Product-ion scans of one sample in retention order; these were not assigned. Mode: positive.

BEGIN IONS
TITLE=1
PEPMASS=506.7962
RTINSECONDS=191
89.0602 66
133.0848 85
134.0863 10
144.0742 10
166.0895 9
177.1131 39
181.0482 14
189.0423 13
221.1319 10
225.1200 12
233.0677 11
258.1578 9
269.1490 9
305.1581 9
349.1831 10
393.2092 21
419.2235 9
437.2394 13
449.2337 10
476.2746 12
481.2617 14
484.2599 14
484.7529 11
493.2621 17
498.2845 100
498.7852 58
499.2891 9
505.2588 21
END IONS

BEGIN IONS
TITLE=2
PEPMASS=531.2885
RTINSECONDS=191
89.0594 4
133.0854 3
177.1118 2
207.0542 1
233.0703 1
247.1346 1
277.0956 1
291.1591 1
305.1564 1
349.1810 2
393.2101 2
405.2076 1
437.2337 2
449.2324 1
481.2633 2
493.2606 1
498.7840 1
506.2661 1
506.7677 1
520.2973 8
520.7998 5
521.3038 2
525.2873 1
528.2799 25
528.7812 15
529.2816 7
529.7843 2
531.2881 100
END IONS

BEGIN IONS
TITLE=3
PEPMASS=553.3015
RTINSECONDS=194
89.0595 6
133.0850 4
144.0758 1
177.1115 2
221.1345 1
233.0695 1
269.1476 1
277.0966 1
291.1606 1
305.1580 1
349.1832 1
393.2087 2
437.2360 1
449.2310 1
481.2610 2
493.2625 1
520.2970 1
525.2894 1
528.2741 1
537.2880 1
542.3105 8
542.8102 7
543.3145 2
550.2916 23
550.7948 15
551.2955 6
551.7985 1
553.3008 100
END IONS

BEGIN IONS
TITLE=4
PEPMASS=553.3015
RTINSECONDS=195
87.0431 1
89.0597 5
133.0849 4
177.1112 3
189.0401 1
207.0564 1
225.1209 1
233.0724 1
251.0807 1
269.1467 1
305.1578 1
313.1699 1
349.1842 1
393.2067 1
437.2373 2
449.2345 1
481.2617 1
482.2604 1
493.2567 1
525.2869 2
537.2897 2
542.3103 8
542.8128 7
543.3287 1
550.2923 20
550.7941 13
551.2997 6
553.3019 100
END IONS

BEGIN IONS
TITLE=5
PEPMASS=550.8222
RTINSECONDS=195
89.0598 58
133.0851 61
134.0898 9
145.0843 7
177.1122 42
188.1009 6
210.1172 8
217.1029 9
221.1367 12
233.0692 10
305.1571 12
313.1712 8
349.1804 9
393.2076 18
405.2320 7
437.2360 21
449.2379 8
481.2648 12
482.2665 7
493.2628 13
525.2889 21
531.3195 15
537.2857 10
539.8351 10
542.3105 100
542.8110 71
543.3136 19
549.2715 12
END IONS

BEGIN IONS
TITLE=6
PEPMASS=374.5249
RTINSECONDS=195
100.9928 34
111.0805 28
144.0764 40
145.0157 66
145.0990 34
153.1003 38
185.0926 41
189.0412 85
207.0482 94
211.0904 29
211.1131 35
213.1129 37
215.1400 45
217.1261 53
233.0635 37
251.0852 100
251.1328 31
263.0781 38
266.1785 32
271.1442 37
277.0988 44
282.1234 35
285.1384 41
288.1484 32
321.1483 28
342.1611 31
352.1744 29
358.2028 33
END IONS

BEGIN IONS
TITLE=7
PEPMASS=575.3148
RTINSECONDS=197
89.0594 6
133.0852 6
144.0768 1
177.1102 2
233.0681 2
269.1474 1
291.1571 1
305.1552 1
313.1720 1
349.1809 1
393.2120 2
405.2101 1
437.2383 2
449.2320 1
481.2593 2
493.2546 1
525.2861 2
526.2912 1
537.2872 1
564.3237 10
564.8245 8
565.3250 3
569.3157 1
572.3048 23
572.8098 14
573.3063 6
573.8134 2
575.3140 100
END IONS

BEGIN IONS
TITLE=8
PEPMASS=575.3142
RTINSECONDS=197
87.0430 1
89.0589 5
133.0847 6
145.0853 1
177.1131 3
189.0442 1
194.1016 1
233.0697 1
305.1550 1
349.1856 1
393.2061 2
437.2306 2
449.2368 1
481.2603 1
493.2654 1
525.2905 2
537.2913 1
550.2930 1
564.3223 9
564.8262 7
565.3232 3
565.8286 1
569.3163 1
572.3055 18
572.8097 13
573.3227 5
573.8117 2
575.3138 100
END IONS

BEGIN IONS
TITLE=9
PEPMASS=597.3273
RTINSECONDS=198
89.0585 3
133.0853 4
177.1134 2
189.0411 1
221.1385 1
233.0705 1
261.1313 1
335.1865 1
349.1812 1
393.2108 1
437.2325 1
481.2596 2
482.2540 1
493.2603 1
525.2872 2
537.2873 2
564.3275 1
569.3070 1
581.3182 1
582.3099 1
586.3332 9
586.8370 6
587.3404 3
594.3191 19
594.8220 15
595.3359 7
595.8170 2
597.3278 100
END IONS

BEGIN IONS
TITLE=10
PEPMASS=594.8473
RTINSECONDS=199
89.0590 46
133.0848 38
144.0773 7
175.0960 7
177.1115 20
221.1427 6
233.0675 13
247.1296 7
269.1500 6
277.0941 8
291.1609 10
305.1501 7
393.2086 12
405.2135 8
437.2367 13
481.2605 16
525.2864 15
537.2870 7
569.3121 7
575.3417 8
575.8404 9
581.3146 8
583.8565 16
586.3370 100
586.8401 58
587.3427 24
587.8453 9
593.3126 11
END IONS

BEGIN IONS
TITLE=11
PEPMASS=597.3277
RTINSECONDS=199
89.0588 5
133.0844 3
144.0773 1
166.0906 1
177.1103 2
189.0414 1
203.1085 1
233.0668 1
277.0933 1
313.1723 1
335.1826 1
393.2076 1
437.2379 1
481.2603 1
493.2596 1
520.2968 1
525.2886 2
537.2946 1
569.3042 1
570.3224 1
581.3192 1
586.3352 11
586.8387 7
587.3341 3
594.3184 19
594.8211 12
595.3234 7
597.3277 100
END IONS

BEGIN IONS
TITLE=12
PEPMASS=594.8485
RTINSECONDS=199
89.0595 60
133.0854 53
134.0895 11
177.1094 33
221.1385 9
233.0663 13
335.1835 10
349.1812 12
365.1934 10
393.2042 14
437.2404 15
481.2569 23
493.2560 12
525.2855 27
537.2872 19
564.8224 14
569.3019 10
572.3044 8
575.3441 10
581.3211 11
583.8597 15
584.3678 11
586.3378 100
586.8384 85
587.3402 27
587.8383 8
593.2808 12
593.3151 25
END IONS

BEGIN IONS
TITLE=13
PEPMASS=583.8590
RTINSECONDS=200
87.0416 8
89.0595 73
131.0690 7
133.0851 100
134.0900 8
175.0958 8
177.1104 51
188.1019 12
210.1151 9
217.0994 7
221.1349 11
239.1467 8
265.1599 7
283.1761 7
305.1581 9
349.1860 8
393.2085 11
437.2349 12
449.2417 9
481.2583 13
525.2855 17
569.3125 20
575.3414 19
575.8518 10
576.3495 11
581.3129 21
582.3074 10
583.8561 9
END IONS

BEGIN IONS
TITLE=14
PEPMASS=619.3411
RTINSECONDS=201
133.0860 5
212.9158 3
227.9237 3
245.9356 5
246.9187 4
247.9325 6
267.9405 4
269.9376 4
274.9329 3
289.9413 5
309.9505 3
329.9569 4
331.9543 6
351.9577 4
373.9630 3
393.9692 6
413.9738 5
455.9835 3
475.9964 5
477.9879 9
540.0035 17
558.0172 6
608.3484 9
608.8474 6
616.3323 17
616.8402 12
617.3591 8
619.3409 100
END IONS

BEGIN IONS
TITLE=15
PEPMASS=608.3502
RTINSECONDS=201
87.0420 11
89.0592 90
101.0591 8
133.0848 100
145.0817 8
166.0900 9
175.0953 11
177.1129 41
178.1135 9
221.1341 19
269.1471 8
277.1634 8
291.1603 7
305.1577 11
327.2071 7
349.1882 9
357.2070 7
393.2050 11
405.2091 7
437.2356 14
449.2252 7
481.2639 18
525.2908 20
537.2957 10
569.3142 19
581.3098 9
605.8705 12
608.3508 35
END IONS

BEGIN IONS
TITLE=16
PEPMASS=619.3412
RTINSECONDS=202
89.0590 6
133.0852 7
177.1133 4
227.9268 4
243.9378 5
245.9362 6
246.9197 4
247.9322 6
267.9382 4
269.9371 4
287.9446 5
289.9403 6
311.9453 4
331.9510 6
351.9607 4
393.9685 8
413.9756 5
455.9862 8
475.9899 8
477.9878 8
540.0046 21
558.0154 9
608.3480 17
608.8524 8
616.3333 18
616.8452 13
617.3571 8
619.3409 100
END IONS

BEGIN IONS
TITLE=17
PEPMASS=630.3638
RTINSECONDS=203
89.0599 69
101.0590 13
133.0854 100
144.0743 8
177.1115 43
178.1154 9
221.1405 13
225.1208 11
239.1501 8
305.1574 10
349.1852 13
393.2159 12
437.2412 22
449.2397 8
493.2617 9
525.2944 10
526.2923 9
569.3190 18
613.3419 9
619.3732 11
619.8809 8
625.3420 16
626.3486 12
627.8244 9
627.8826 9
628.3513 9
628.3900 12
630.3665 48
END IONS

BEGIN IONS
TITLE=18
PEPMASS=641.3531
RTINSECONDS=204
89.0599 6
133.0852 5
151.0414 1
177.1127 5
201.1089 2
218.0932 3
221.1437 2
245.1396 1
277.0924 1
321.1160 2
437.2337 2
469.2269 2
474.6544 2
481.2647 2
569.3201 3
583.5672 2
608.3675 2
613.3357 2
625.3414 1
625.3776 3
630.3649 6
630.8600 7
631.3668 3
638.3453 15
638.8608 12
639.3810 11
639.8483 4
641.3546 100
END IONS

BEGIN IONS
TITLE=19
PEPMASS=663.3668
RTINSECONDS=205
89.0589 3
133.0873 3
177.1121 2
181.0488 3
233.0687 2
263.0875 2
335.1843 2
351.1764 1
357.2049 1
383.2177 2
403.1546 1
415.1356 2
440.2198 2
525.2957 3
569.3106 3
581.3284 2
625.3429 2
631.3510 1
645.3633 2
652.3721 9
652.8812 4
653.3749 3
653.8776 2
657.3813 2
660.3547 15
660.8821 13
661.3832 10
663.3660 100
END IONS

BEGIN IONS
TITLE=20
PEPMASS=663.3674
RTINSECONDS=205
87.0422 4
89.0611 4
133.0853 5
139.0737 6
175.1025 4
177.1286 4
181.0519 8
182.0508 3
201.1136 9
233.0701 4
277.0962 4
327.2046 3
385.1181 3
415.1429 4
482.2726 4
525.3151 3
569.3062 4
602.2963 4
612.7465 3
652.3757 8
652.8782 9
653.1788 3
653.3797 3
660.3582 14
660.8791 21
661.2802 3
661.3931 11
663.3684 100
END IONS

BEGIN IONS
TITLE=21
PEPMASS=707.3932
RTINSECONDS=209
133.0836 7
177.1093 8
201.1121 13
221.1438 7
238.1309 8
245.1466 9
269.1560 8
349.1877 7
362.1780 7
441.1469 7
464.2835 7
473.2000 8
481.2686 11
489.7835 7
613.3566 7
669.3354 7
689.3391 10
689.3983 9
690.4020 7
696.3997 29
696.9286 8
704.3932 25
704.9080 34
705.3268 9
705.3687 13
705.4244 21
705.8901 21
707.3970 100
END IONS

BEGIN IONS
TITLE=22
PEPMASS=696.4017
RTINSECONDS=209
89.0586 43
133.0854 75
177.1055 61
221.1444 31
224.1195 37
250.0824 31
256.0610 31
275.1094 36
279.1453 32
280.1425 42
281.1371 44
296.1779 33
335.1598 40
349.1974 32
367.1971 58
368.2105 35
438.2130 32
533.8118 32
555.2980 40
569.3123 31
634.1747 34
636.3403 33
693.3719 50
693.9189 40
694.3267 100
694.4000 61
694.4572 32
696.3920 71
END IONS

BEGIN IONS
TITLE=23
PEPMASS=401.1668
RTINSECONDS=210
80.0541 8
99.0440 4
102.0661 5
115.9587 6
133.0842 7
139.0765 4
162.0637 6
167.0417 5
167.0689 11
180.0885 4
195.0128 6
217.0851 11
245.1403 7
247.0961 7
275.0742 5
279.0997 7
309.1110 5
315.1068 4
317.1176 4
318.0789 6
330.1050 5
331.1225 7
336.1543 5
343.1720 6
352.1623 4
383.1495 16
386.1921 5
399.1992 100
END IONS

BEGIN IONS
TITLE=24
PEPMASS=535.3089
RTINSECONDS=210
87.0414 2
89.0594 7
99.0475 2
133.0874 6
171.1011 2
186.1405 2
207.0551 2
247.0709 2
249.1139 3
272.1615 2
278.0551 2
278.1854 2
284.1391 2
339.8768 2
357.1275 2
381.1961 2
428.6640 2
437.2334 3
482.2806 2
493.9182 3
515.2756 2
517.2629 8
527.2211 3
532.2659 3
532.9580 7
533.2676 8
533.3051 9
535.3069 100
END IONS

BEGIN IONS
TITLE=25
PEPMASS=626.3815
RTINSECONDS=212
89.0591 7
124.0836 2
133.0851 10
146.0925 3
168.1078 2
177.1117 7
221.1333 2
227.9213 2
246.9186 3
248.9173 3
250.9099 3
290.9285 2
313.9455 2
393.9702 4
394.9638 2
395.9689 3
414.9747 4
455.9769 2
478.9950 2
540.0095 3
541.0060 7
542.0141 3
559.0182 3
622.0310 4
623.0309 100
624.0380 32
624.3185 4
624.8394 2
END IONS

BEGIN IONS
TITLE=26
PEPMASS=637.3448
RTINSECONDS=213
133.0810 2
177.1142 3
181.0094 2
184.0732 2
221.0798 2
227.9673 2
249.1297 2
273.0360 2
279.1385 2
343.1505 2
385.1302 2
393.2078 2
431.2332 2
459.1796 2
463.2513 2
469.1662 4
469.2157 2
554.1932 1
565.6272 2
575.3377 2
577.3453 2
591.3345 4
619.3344 2
634.2974 4
634.4066 2
635.3197 7
635.3640 4
637.3401 100
END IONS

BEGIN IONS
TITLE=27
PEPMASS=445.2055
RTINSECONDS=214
80.0542 2
89.0581 4
101.0595 2
102.0675 3
111.0422 2
127.1075 2
133.0677 2
135.0766 2
146.0913 3
173.1321 2
195.0945 2
197.1159 3
199.0526 2
211.0646 3
221.1433 2
231.0778 2
259.0906 2
271.0974 2
275.1105 8
316.1547 2
330.6667 2
369.8231 3
387.1958 6
397.1794 2
399.1340 2
427.1895 5
443.2236 37
445.2032 100
END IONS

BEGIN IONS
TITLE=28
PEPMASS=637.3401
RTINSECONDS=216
167.0690 1
243.1612 1
299.1225 1
301.0835 1
319.1211 1
322.1354 1
326.1171 1
333.2469 1
335.1563 1
351.1781 1
351.2131 1
379.1710 1
395.1718 1
428.2187 1
449.2417 1
454.2346 1
617.3676 1
620.3138 1
621.8572 1
634.2941 1
634.3509 3
634.5316 1
634.6895 1
635.2363 1
635.2713 3
635.3221 4
635.6797 1
637.3391 100
END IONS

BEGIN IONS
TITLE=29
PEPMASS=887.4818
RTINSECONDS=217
133.0878 4
201.1124 2
202.1071 2
239.0985 2
257.0848 2
331.1280 2
343.1892 2
349.1497 2
372.2479 2
385.2056 2
394.0331 2
458.6823 2
466.2471 2
566.2799 2
570.1749 2
577.1160 2
699.2273 2
714.3867 2
717.2491 2
726.3275 2
741.2958 2
841.4915 4
842.4805 3
866.4901 2
884.5239 3
885.4135 4
885.4594 6
887.4808 100
END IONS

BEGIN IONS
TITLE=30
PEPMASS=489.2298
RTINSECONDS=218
89.0600 7
109.1014 2
133.1009 3
139.0522 4
155.1039 2
161.0620 3
163.1095 3
166.0926 6
167.1066 3
177.1146 3
188.1031 3
199.1279 2
201.1055 2
210.1170 3
232.1216 2
274.1164 3
275.1105 4
319.1304 5
343.8873 2
431.2181 5
435.2673 2
438.7658 2
473.2501 3
473.2785 2
481.2560 2
487.2328 4
487.2662 4
489.2329 100
END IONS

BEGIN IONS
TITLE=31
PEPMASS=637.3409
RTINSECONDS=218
89.0592 2
133.0867 4
175.0098 2
179.0355 2
179.0998 2
197.0883 2
202.0411 2
229.0919 2
235.1301 2
245.1423 2
281.1680 2
309.1171 2
351.1723 2
359.0573 2
367.1890 2
435.1730 2
438.1624 2
477.9839 2
566.2458 2
579.3132 2
633.8667 2
634.3197 3
634.3678 4
635.1729 3
635.3268 6
635.3745 5
635.6897 2
637.3420 100
END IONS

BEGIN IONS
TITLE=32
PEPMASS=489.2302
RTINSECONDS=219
77.0370 3
87.0456 3
89.0583 12
95.0909 3
102.0683 3
125.0036 3
129.0537 4
133.0824 6
135.0806 3
144.0756 7
185.0957 3
189.0578 3
196.0584 3
199.1354 4
217.0979 3
243.1253 4
259.1317 3
305.1712 4
319.1397 7
369.2155 2
393.2117 3
431.2301 7
469.2649 3
484.2929 3
486.7606 4
487.2509 100
487.7257 3
489.2315 74
END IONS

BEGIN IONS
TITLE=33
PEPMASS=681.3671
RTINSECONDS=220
135.0447 1
139.0924 1
146.0954 1
179.0668 1
205.0444 1
219.0737 1
233.0831 1
241.1360 1
287.1496 1
292.1131 1
293.1745 1
327.1953 1
348.0800 1
351.2140 5
358.1453 1
374.1552 1
381.1885 1
404.9804 1
409.1987 1
427.1465 1
451.2225 1
465.2526 1
493.2552 2
494.2644 1
558.7351 1
612.5807 1
679.3383 2
681.3654 100
END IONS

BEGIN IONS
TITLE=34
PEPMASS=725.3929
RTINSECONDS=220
89.0594 1
107.0707 1
133.0835 1
178.0540 1
180.9835 1
189.1164 1
217.0553 1
247.1183 1
293.1691 1
309.1676 1
351.2143 1
363.2441 1
373.1833 1
376.1888 1
403.1166 1
465.2435 1
537.2812 1
546.2678 1
561.2833 1
606.2589 1
663.3352 1
679.4003 1
686.4067 1
718.4597 1
721.4271 1
722.4828 1
723.4164 1
725.3927 100
END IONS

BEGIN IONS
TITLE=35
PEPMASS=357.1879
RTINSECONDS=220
101.0623 3
105.0692 4
106.0346 3
114.0454 3
121.0609 3
122.0977 6
125.0927 7
127.0361 4
144.0908 4
153.0567 4
157.0990 3
159.0807 4
177.0481 3
194.0913 4
226.1210 4
242.1082 4
255.1530 4
267.0505 5
273.1428 3
277.0671 5
280.0930 4
299.1584 3
315.1564 3
327.1488 5
340.1240 3
355.2004 4
355.2840 9
357.1884 100
END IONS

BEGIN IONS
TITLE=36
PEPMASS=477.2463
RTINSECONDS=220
89.0597 9
95.0866 5
101.0606 7
133.0836 8
143.0864 4
145.0917 5
149.0478 4
157.0828 7
201.1169 6
223.0316 4
245.1349 8
246.1368 7
259.1373 4
265.0994 7
277.1126 4
281.0897 4
283.1630 5
297.1177 4
347.1474 5
374.1857 5
382.2050 4
391.2044 7
421.2391 6
461.2034 4
474.2385 14
474.7402 14
475.2523 25
477.2503 100
END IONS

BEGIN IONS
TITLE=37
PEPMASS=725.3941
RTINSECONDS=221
115.0398 1
126.0517 1
151.0401 1
184.0685 1
215.1294 1
223.1407 1
227.1265 1
243.0502 1
245.1349 1
251.1642 1
259.0925 1
267.1611 1
275.1403 1
351.1978 1
389.1890 1
404.2581 1
425.1366 1
483.1648 1
493.2713 1
537.2885 1
602.2410 1
602.3896 1
721.3624 1
722.3733 1
722.4382 1
723.3308 1
723.4068 1
725.3922 100
END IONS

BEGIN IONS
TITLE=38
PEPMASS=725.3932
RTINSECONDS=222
87.0434 1
120.0928 1
166.0517 1
205.0490 1
215.1271 1
216.1290 1
234.0911 1
283.0807 1
336.1557 1
345.0936 1
351.2301 1
379.2133 1
380.1580 1
382.1941 1
417.1767 1
457.2386 1
502.2601 1
537.2864 1
544.2834 1
575.3611 1
593.3107 1
634.2105 1
650.3615 1
654.8303 1
709.2945 1
722.4130 1
723.3217 1
725.3943 100
END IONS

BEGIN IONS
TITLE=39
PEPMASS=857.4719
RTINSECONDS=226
133.0826 2
182.0520 1
207.0644 1
215.1266 1
216.1267 1
435.2708 1
437.2240 1
449.2512 1
459.3016 1
581.2426 1
669.3641 1
669.4003 1
836.5007 1
853.5266 1
854.5186 1
855.3740 1
857.4717 100
END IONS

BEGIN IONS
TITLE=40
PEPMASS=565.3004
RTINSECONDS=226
80.0545 4
89.0603 17
102.0688 4
124.0801 8
125.0609 4
133.0852 10
155.0962 4
177.1126 15
189.0415 4
199.1267 8
201.1119 9
221.1428 7
245.1409 8
333.1960 5
337.2122 4
455.7521 5
501.7865 4
545.3013 10
545.8194 4
554.8069 6
555.2888 4
555.3199 4
562.2899 22
562.3431 9
562.7925 18
563.3038 22
563.3672 5
565.3017 100
END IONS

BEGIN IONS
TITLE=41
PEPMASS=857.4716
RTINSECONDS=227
215.1248 1
259.1506 1
669.3605 1
853.5150 2
854.5225 2
855.4622 1
855.5313 1
857.4715 100
END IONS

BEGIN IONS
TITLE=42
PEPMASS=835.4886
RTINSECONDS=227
87.0452 6
89.0588 18
101.0559 10
133.0874 34
145.0778 7
153.0955 7
171.0982 6
177.1124 12
189.1090 5
215.1277 100
216.1315 18
222.1401 7
259.1521 17
303.1881 11
304.1924 7
347.2040 5
348.2127 8
427.1888 7
435.2591 7
449.2490 5
480.2883 7
747.4362 5
817.4899 10
818.4852 5
831.5698 5
832.2902 6
833.4866 6
835.4818 55
END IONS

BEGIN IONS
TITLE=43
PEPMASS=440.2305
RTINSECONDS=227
89.0587 4
121.0758 4
125.0933 3
133.0838 7
177.1136 4
189.1099 2
199.1300 2
207.0526 2
215.1261 16
251.0835 2
259.1591 3
277.1642 2
299.1452 3
303.1808 4
335.1419 2
352.1726 2
352.6740 3
358.1739 2
376.7114 2
420.2351 7
437.2267 3
437.2881 5
437.7201 21
438.2258 4
438.2573 3
438.2898 4
438.7169 3
440.2304 100
END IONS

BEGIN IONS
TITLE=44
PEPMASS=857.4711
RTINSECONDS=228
215.1268 2
216.1275 1
303.1783 1
433.2238 1
669.3651 1
766.2986 1
836.4926 1
853.5168 2
854.4543 1
854.5326 1
855.4562 1
855.5309 1
857.4719 100
END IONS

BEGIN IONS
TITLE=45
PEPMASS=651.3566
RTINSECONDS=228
89.0584 2
99.0427 2
123.0442 1
173.1079 1
176.0830 1
181.0871 1
184.0730 6
191.0723 2
220.0957 1
224.1072 1
258.0866 1
265.1373 1
271.1562 1
290.1607 1
388.1673 2
437.2422 2
453.2386 1
461.2722 1
528.2711 1
547.7392 1
548.2764 1
573.3779 1
630.2642 1
648.3291 3
648.3834 1
649.3110 3
649.3561 6
651.3583 100
END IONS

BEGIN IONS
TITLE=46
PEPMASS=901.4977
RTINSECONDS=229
133.0864 1
215.1253 1
216.1276 1
713.3931 1
880.5162 1
897.4933 1
897.5455 3
898.4958 1
898.5569 2
899.5015 1
899.5525 1
901.4982 100
END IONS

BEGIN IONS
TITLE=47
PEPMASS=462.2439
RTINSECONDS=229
89.0578 7
121.0750 5
125.0938 3
133.0843 5
137.0617 2
177.1127 2
189.0440 3
199.1351 2
207.0514 3
215.1248 9
219.0462 2
233.0662 3
233.1048 2
251.0787 2
259.1214 2
259.1583 3
269.1405 2
277.0952 3
333.1292 2
374.1866 3
374.6911 3
442.2466 11
442.7545 6
443.2351 2
459.2464 27
459.7370 18
460.2504 16
462.2443 100
END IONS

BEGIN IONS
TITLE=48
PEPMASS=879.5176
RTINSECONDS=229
89.0572 16
101.0585 6
133.0849 30
134.0901 6
167.0726 4
177.1111 12
178.1159 6
189.1109 4
197.1159 4
215.1271 100
216.1306 16
241.1432 4
259.1535 17
283.1720 5
289.0711 3
303.1792 15
347.2083 4
365.2312 4
385.1398 3
392.2368 6
447.2414 3
471.2156 3
551.2943 3
861.5150 13
862.5021 10
875.4377 4
876.4684 3
879.5135 46
END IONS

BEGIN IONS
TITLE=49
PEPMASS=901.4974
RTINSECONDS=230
215.1280 2
713.3934 1
880.5057 1
897.5345 3
898.4822 1
898.5443 1
899.4838 1
899.5533 1
901.4995 100
END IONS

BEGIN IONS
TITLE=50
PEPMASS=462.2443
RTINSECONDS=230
89.0598 13
101.0581 3
121.0744 6
125.0942 4
133.0841 12
145.0834 2
171.1000 4
189.1121 5
197.1144 2
199.1296 4
215.1261 26
216.1287 4
251.1602 3
259.1493 3
303.1790 4
321.1542 2
347.2069 4
366.2018 2
374.1928 3
391.2349 4
442.2508 10
442.7482 6
443.2490 4
453.2681 6
459.2446 29
459.7361 15
460.2576 16
462.2424 100
END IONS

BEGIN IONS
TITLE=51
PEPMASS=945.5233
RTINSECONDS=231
133.0836 1
215.1304 1
303.1845 1
731.3936 1
757.4135 1
758.4124 1
924.5496 1
941.5735 4
942.4846 1
942.5551 1
943.4283 1
943.4858 1
945.5232 100
END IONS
